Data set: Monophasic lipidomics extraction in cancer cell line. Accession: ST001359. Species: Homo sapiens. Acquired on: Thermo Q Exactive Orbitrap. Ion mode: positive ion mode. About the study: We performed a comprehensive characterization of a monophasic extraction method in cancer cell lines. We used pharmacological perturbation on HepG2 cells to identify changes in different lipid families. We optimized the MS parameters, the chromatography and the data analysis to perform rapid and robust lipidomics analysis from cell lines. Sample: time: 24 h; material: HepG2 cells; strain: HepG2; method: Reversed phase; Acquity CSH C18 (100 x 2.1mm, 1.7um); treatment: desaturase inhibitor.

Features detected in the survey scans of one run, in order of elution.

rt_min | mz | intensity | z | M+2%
0.56 | 729.791 | 5.8e6 | - | -
0.56 | 1181.225 | 5.7e6 | - | -
0.56 | 818.885 | 5.6e6 | - | -
0.56 | 632.304 | 5.6e6 | - | -
0.56 | 970.457 | 5.5e6 | - | -
0.56 | 920.137 | 5.5e6 | - | -
0.56 | 908.278 | 5.4e6 | - | -
0.56 | 890.178 | 5.4e6 | - | -
0.56 | 983.035 | 5.4e6 | - | -
0.56 | 667.420 | 5.3e6 | - | -
0.56 | 1027.348 | 5.2e6 | - | -
0.56 | 879.296 | 5.2e6 | - | -
0.56 | 1143.869 | 5.1e6 | 3 | -
0.56 | 671.723 | 5.1e6 | - | -
0.56 | 851.653 | 5.1e6 | - | -
0.56 | 862.911 | 5.1e6 | - | -
0.56 | 680.427 | 5.0e6 | - | -
0.56 | 1020.914 | 4.9e6 | - | -
0.56 | 631.999 | 4.8e6 | - | -
0.56 | 739.462 | 4.7e6 | - | -
0.56 | 1015.198 | 4.6e6 | - | -
0.56 | 768.925 | 4.3e6 | - | -
0.56 | 1151.207 | 4.2e6 | 3 | -
0.56 | 1046.647 | 4.0e6 | - | -
0.58 | 977.462 | 5.8e6 | - | -
0.58 | 1173.386 | 5.8e6 | 3 | -
0.58 | 774.734 | 5.7e6 | - | -
0.58 | 780.237 | 5.7e6 | - | -
0.58 | 1015.056 | 5.7e6 | - | -
0.58 | 932.719 | 5.7e6 | - | -
0.58 | 710.112 | 5.7e6 | - | -
0.58 | 1180.724 | 5.7e6 | 3 | -
0.58 | 873.918 | 5.7e6 | - | -
0.58 | 758.099 | 5.7e6 | - | -
0.58 | 720.007 | 5.6e6 | - | -
0.58 | 883.120 | 5.6e6 | - | -
0.58 | 645.407 | 5.6e6 | - | -
0.58 | 1077.663 | 5.6e6 | 3 | -
0.58 | 796.747 | 5.5e6 | - | -
0.58 | 997.950 | 5.5e6 | - | -
